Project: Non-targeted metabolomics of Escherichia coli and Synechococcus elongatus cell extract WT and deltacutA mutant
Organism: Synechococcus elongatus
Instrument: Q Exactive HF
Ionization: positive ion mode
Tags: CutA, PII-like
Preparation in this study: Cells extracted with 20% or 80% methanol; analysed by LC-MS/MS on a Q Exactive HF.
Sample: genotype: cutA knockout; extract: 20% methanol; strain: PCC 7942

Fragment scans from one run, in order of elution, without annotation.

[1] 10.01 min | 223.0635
56.9655=0.18; 73.0472=0.27; 91.0574=0.24; 100.0721=0.14; 131.0015=0.47; 149.0119=1.00; 167.0224=0.34; 171.0138=0.35; 197.0660=0.43; 207.0319=0.20; 209.0112=0.21; 223.0631=0.39

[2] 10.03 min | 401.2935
74.0969=1.00; 147.1855=0.06; 183.1619=0.11; 216.8930=0.17; 303.3288=0.04

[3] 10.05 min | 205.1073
137.0087=0.07; 153.0034=0.21; 155.0188=0.26; 171.0137=1.00; 194.0301=0.04; 197.0658=0.22

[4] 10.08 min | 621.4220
74.0969=1.00; 94.9809=0.05; 147.1850=0.09; 183.1620=0.55; 185.1592=0.16; 216.7795=0.44; 224.1112=0.06; 303.3354=0.10; 428.2625=0.06; 540.4633=0.07

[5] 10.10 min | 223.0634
56.9655=0.24; 73.0473=0.28; 91.0574=0.16; 131.0019=0.53; 149.0119=1.00; 167.0219=0.26; 171.0131=0.22; 207.0331=0.20; 209.0120=0.32; 223.0651=0.36

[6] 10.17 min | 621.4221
74.0970=1.00; 147.1856=0.15; 174.0668=0.05; 183.1625=0.57; 185.1593=0.16; 464.3858=0.05

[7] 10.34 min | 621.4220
74.0969=1.00; 115.8733=0.04; 147.1857=0.09; 183.1622=0.49; 185.1595=0.15; 218.7462=0.21; 303.3372=0.06

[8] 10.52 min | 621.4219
74.0970=1.00; 75.9870=0.05; 147.1854=0.14; 164.1813=0.05; 183.1626=0.53; 185.1585=0.12; 214.0500=0.05; 313.0658=0.05; 337.8057=0.05

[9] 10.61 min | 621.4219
74.0969=1.00; 102.0449=0.05; 121.9702=0.07; 132.1283=0.05; 147.1850=0.11; 183.1618=0.52; 183.2219=0.07; 185.1586=0.15; 216.7835=0.46; 303.3376=0.14; 401.1471=0.06

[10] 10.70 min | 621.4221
74.0969=1.00; 147.1851=0.08; 183.1618=0.52; 185.1586=0.14; 199.9330=0.05; 216.7698=0.22; 216.7954=0.17; 303.3273=0.16; 362.0461=0.07; 482.2081=0.07; 574.9575=0.06

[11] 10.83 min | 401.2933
74.0970=1.00; 163.1692=0.04; 183.1627=0.09; 300.8930=0.05; 303.3268=0.06; 327.2018=0.11

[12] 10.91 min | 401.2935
57.0706=0.04; 74.0969=1.00; 87.9576=0.04; 98.9011=0.03; 147.1856=0.05; 183.1616=0.11; 187.2248=0.03; 218.2259=0.16; 275.8980=0.03; 303.3368=0.05

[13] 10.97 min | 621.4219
74.0969=1.00; 147.1860=0.11; 183.1618=0.64; 185.1591=0.12

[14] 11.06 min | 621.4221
74.0970=1.00; 102.0391=0.06; 120.1060=0.06; 135.1407=0.08; 147.1857=0.12; 164.9858=0.07; 183.1623=0.55; 185.1594=0.18; 218.8461=0.06; 220.7574=0.17; 303.3273=0.09; 395.2288=0.06

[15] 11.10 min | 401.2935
74.0969=1.00; 134.8951=0.04; 183.1625=0.10; 196.1688=0.05; 291.1614=0.11; 303.3107=0.06; 303.3432=0.05; 309.1729=0.45; 327.1843=0.21

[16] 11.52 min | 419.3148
57.0705=0.56; 71.0860=0.95; 85.1015=0.54; 89.8857=0.06; 149.0232=1.00; 177.8459=0.05; 329.8131=0.05

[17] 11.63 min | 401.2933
68.9518=0.04; 73.8896=0.04; 74.0969=1.00; 95.0655=0.06; 112.0628=0.04; 147.1859=0.07; 183.1627=0.12; 193.9898=0.04; 303.3447=0.05; 327.1846=0.09

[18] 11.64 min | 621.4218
74.0969=1.00; 142.1469=0.05; 147.1857=0.07; 183.1621=0.47; 185.1589=0.09; 303.3264=0.06

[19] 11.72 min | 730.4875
59.9718=0.06; 72.9205=0.05; 74.0970=1.00; 120.8502=0.06; 147.1852=0.13; 157.9975=0.07; 172.7968=0.06; 183.1622=0.70; 185.1589=0.17; 218.7906=0.11; 218.8164=0.21; 292.2271=0.09; 593.2024=0.07

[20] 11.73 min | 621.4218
74.0970=1.00; 147.1851=0.10; 183.1621=0.58; 185.1586=0.11; 276.8063=0.05; 340.6662=0.06; 421.7379=0.05

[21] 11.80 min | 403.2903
74.0969=1.00; 84.8972=0.03; 147.1852=0.04; 183.1615=0.11; 185.1581=0.04; 218.0441=0.13; 218.0694=0.06; 327.3000=0.03

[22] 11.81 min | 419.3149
57.0705=0.47; 71.0861=1.00; 85.1016=0.45; 149.0233=0.90; 223.1320=0.07

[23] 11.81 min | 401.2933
74.0970=1.00; 147.1855=0.04; 183.1619=0.11; 217.1051=0.22; 240.9626=0.04; 303.3321=0.06

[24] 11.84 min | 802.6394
57.0705=0.13; 74.0970=1.00; 114.1074=0.05; 127.1416=0.05; 139.8944=0.05; 243.8992=0.05; 303.3312=0.07; 712.1006=0.06

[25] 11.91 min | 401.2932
74.0969=1.00; 183.1623=0.10; 217.0951=0.15; 303.3116=0.05; 303.3459=0.04; 388.3078=0.03

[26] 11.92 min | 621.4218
74.0969=1.00; 121.1056=0.05; 121.9324=0.05; 130.1425=0.05; 147.1850=0.11; 183.1622=0.56; 185.1596=0.11; 508.4913=0.06

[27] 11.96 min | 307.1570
68.0745=0.05; 88.0117=0.06; 197.0108=0.31; 198.9912=0.15; 210.9904=0.08; 213.0065=0.46; 214.9855=0.53; 225.0426=0.21; 229.0014=1.00; 230.9804=0.12; 232.9953=0.11; 239.0590=0.13; 241.0382=0.15; 247.0119=0.24; 255.0541=0.07; 257.0327=0.26; 303.3300=0.16; 307.1564=0.09

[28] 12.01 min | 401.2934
74.0969=1.00; 147.1852=0.04; 183.1628=0.11; 217.0921=0.14; 217.1180=0.06; 303.3142=0.04; 338.9585=0.04

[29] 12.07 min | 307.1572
134.8822=0.05; 188.0416=0.06; 194.9974=0.05; 197.0116=0.30; 198.9910=0.19; 210.9906=0.10; 213.0062=0.39; 214.9859=0.58; 225.0428=0.17; 229.0014=1.00; 230.9810=0.11; 232.9967=0.17; 239.0581=0.10; 241.0385=0.11; 247.0112=0.24; 255.0533=0.12; 257.0327=0.22; 283.9830=0.05; 303.3323=0.15; 307.1570=0.12

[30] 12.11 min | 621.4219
74.0970=1.00; 147.1854=0.07; 183.1621=0.77; 185.1590=0.20; 220.0100=0.12; 324.2857=0.05; 333.7036=0.04

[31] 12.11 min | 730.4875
70.0892=0.04; 74.0970=1.00; 98.0445=0.05; 103.1018=0.05; 147.1853=0.15; 183.1622=0.76; 185.1591=0.15; 303.3105=0.05; 303.3455=0.07

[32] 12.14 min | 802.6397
57.0706=0.16; 74.0969=1.00; 90.1116=0.05; 276.2235=0.05; 294.0512=0.05; 303.3199=0.07

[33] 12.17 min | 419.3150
57.0705=0.48; 71.0861=0.89; 85.1017=0.45; 143.9880=0.05; 149.0232=1.00; 223.7843=0.09

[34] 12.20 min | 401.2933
74.0969=1.00; 147.1854=0.04; 183.1615=0.11; 217.0988=0.13; 303.3179=0.04

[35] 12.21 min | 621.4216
74.0969=1.00; 147.1852=0.17; 161.9509=0.04; 169.0689=0.04; 183.1617=0.56; 184.1675=0.05; 185.1588=0.18; 303.3179=0.09; 323.9882=0.04; 500.0909=0.05; 582.1705=0.04

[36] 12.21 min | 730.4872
74.0969=1.00; 147.1855=0.11; 183.1621=0.80; 185.1593=0.16; 244.1049=0.04; 303.3229=0.12; 403.2834=0.04; 587.4662=0.05

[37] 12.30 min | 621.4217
74.0970=1.00; 147.1856=0.08; 183.1624=0.46; 185.1594=0.15; 216.9532=0.04; 216.9786=0.16; 274.1379=0.03; 284.0224=0.03; 303.3398=0.04

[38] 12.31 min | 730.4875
51.9676=0.05; 74.0969=1.00; 147.1853=0.15; 183.1622=0.73; 185.1590=0.15; 195.8260=0.05; 295.7196=0.04; 303.3289=0.11; 345.7359=0.05; 421.1251=0.05; 577.2275=0.04; 643.6710=0.05

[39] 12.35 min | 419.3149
50.0309=0.04; 57.0705=0.45; 71.0860=0.98; 85.1016=0.48; 94.8668=0.04; 101.0683=0.04; 130.9420=0.04; 149.0232=1.00; 150.8353=0.04; 159.0474=0.04

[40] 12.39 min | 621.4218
51.9912=0.03; 56.0097=0.03; 58.9491=0.03; 74.0969=1.00; 136.0276=0.04; 147.1851=0.08; 183.1620=0.59; 185.1596=0.16; 292.7545=0.03; 303.3116=0.05; 303.3428=0.05; 333.3526=0.03; 345.0409=0.03; 545.9952=0.04

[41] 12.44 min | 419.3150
57.0705=0.47; 71.0860=1.00; 85.1015=0.47; 149.0232=0.97; 218.8000=0.14; 218.8233=0.07; 293.7327=0.04; 303.3275=0.06; 322.2863=0.04

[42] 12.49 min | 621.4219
74.0970=1.00; 147.1861=0.06; 174.9832=0.04; 183.1620=0.49; 185.1595=0.12; 245.3076=0.04; 303.3295=0.13

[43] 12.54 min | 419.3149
50.0528=0.03; 57.0705=0.47; 71.0860=0.87; 85.1017=0.39; 149.0232=1.00; 303.3127=0.06

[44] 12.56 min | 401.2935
74.0970=1.00; 147.1852=0.04; 183.1622=0.12; 217.2605=0.13

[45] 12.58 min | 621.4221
74.0970=1.00; 147.1858=0.09; 183.1623=0.50; 185.1594=0.12; 199.0881=0.03; 234.9489=0.03

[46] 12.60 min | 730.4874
71.0425=0.04; 74.0970=1.00; 101.8597=0.05; 147.1857=0.11; 149.8303=0.04; 166.0623=0.05; 179.1046=0.04; 183.1621=0.76; 185.1590=0.16; 303.3286=0.14; 360.8304=0.05; 550.3193=0.05

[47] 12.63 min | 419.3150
57.0705=0.44; 61.9431=0.04; 71.0860=1.00; 85.1016=0.49; 149.0233=0.98; 218.7937=0.12; 236.7409=0.05; 303.3383=0.06

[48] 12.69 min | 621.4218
74.0970=1.00; 147.1855=0.08; 183.1622=0.54; 185.1592=0.13; 220.9161=0.04; 303.3338=0.11; 439.8052=0.04

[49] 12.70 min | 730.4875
62.9109=0.05; 69.0076=0.05; 74.0970=1.00; 111.1274=0.05; 147.1858=0.12; 183.1621=0.95; 185.1592=0.15; 301.8904=0.05; 303.3205=0.11; 316.7211=0.05

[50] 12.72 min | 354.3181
57.0706=0.14; 61.0110=1.00; 62.9904=0.13; 71.0862=0.16; 75.0266=0.49; 77.0058=0.42; 79.0215=0.60; 93.0371=0.50; 95.0163=0.80; 97.1016=0.10; 102.0373=0.10; 107.0525=0.19; 117.0732=0.64; 121.0682=0.08; 131.0888=0.57; 135.0836=0.10; 145.1045=0.10; 147.0837=0.14; 149.0995=0.08; 303.3435=0.07; 313.2909=0.14; 331.3022=0.08

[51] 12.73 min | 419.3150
57.0706=0.46; 71.0861=0.87; 85.1017=0.44; 89.8871=0.06; 149.0233=1.00; 169.0219=0.03; 216.8827=0.11; 216.9088=0.19; 303.3332=0.10; 371.3416=0.05

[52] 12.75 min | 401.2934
74.0970=1.00; 147.1857=0.05; 183.1626=0.12; 217.2445=0.04; 217.2701=0.11; 303.3353=0.04

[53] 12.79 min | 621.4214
51.0019=0.05; 74.0969=1.00; 104.8928=0.04; 147.1845=0.07; 183.1622=0.39; 185.1589=0.11; 246.8704=0.04; 303.3227=0.14; 431.9913=0.04; 527.4545=0.04

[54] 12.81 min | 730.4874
74.0970=1.00; 147.1862=0.15; 183.1622=0.98; 185.1597=0.19; 410.0290=0.07

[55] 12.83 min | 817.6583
57.0705=0.12; 74.0969=1.00; 75.1004=0.08; 101.9942=0.03; 136.0737=0.03; 303.3367=0.05; 396.7612=0.03; 589.4714=0.04; 591.4821=0.05

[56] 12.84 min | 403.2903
74.0969=1.00; 147.1862=0.03; 183.1623=0.14; 185.1593=0.04; 217.0042=0.16; 217.0295=0.04; 303.3272=0.06

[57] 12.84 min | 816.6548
57.0705=0.13; 74.0969=1.00; 218.2388=0.06; 589.4745=0.05; 590.4818=0.17

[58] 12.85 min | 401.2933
74.0969=1.00; 147.1855=0.04; 183.1618=0.15; 217.2582=0.20; 246.0548=0.03; 303.3411=0.05

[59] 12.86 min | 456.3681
108.0917=0.06; 130.0879=0.05; 131.1115=0.05; 153.0027=0.19; 155.0191=0.25; 171.0137=1.00; 197.0656=0.36; 365.4272=0.06; 429.9169=0.06

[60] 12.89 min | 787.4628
55.0575=0.05; 57.0737=0.07; 74.0968=0.13; 123.1434=0.08; 148.8484=0.06; 216.7796=0.24; 216.8057=0.22; 303.3334=0.15; 323.2181=0.13; 423.4963=0.07; 429.4484=0.09; 498.3476=0.07; 561.4470=1.00; 603.8274=0.07
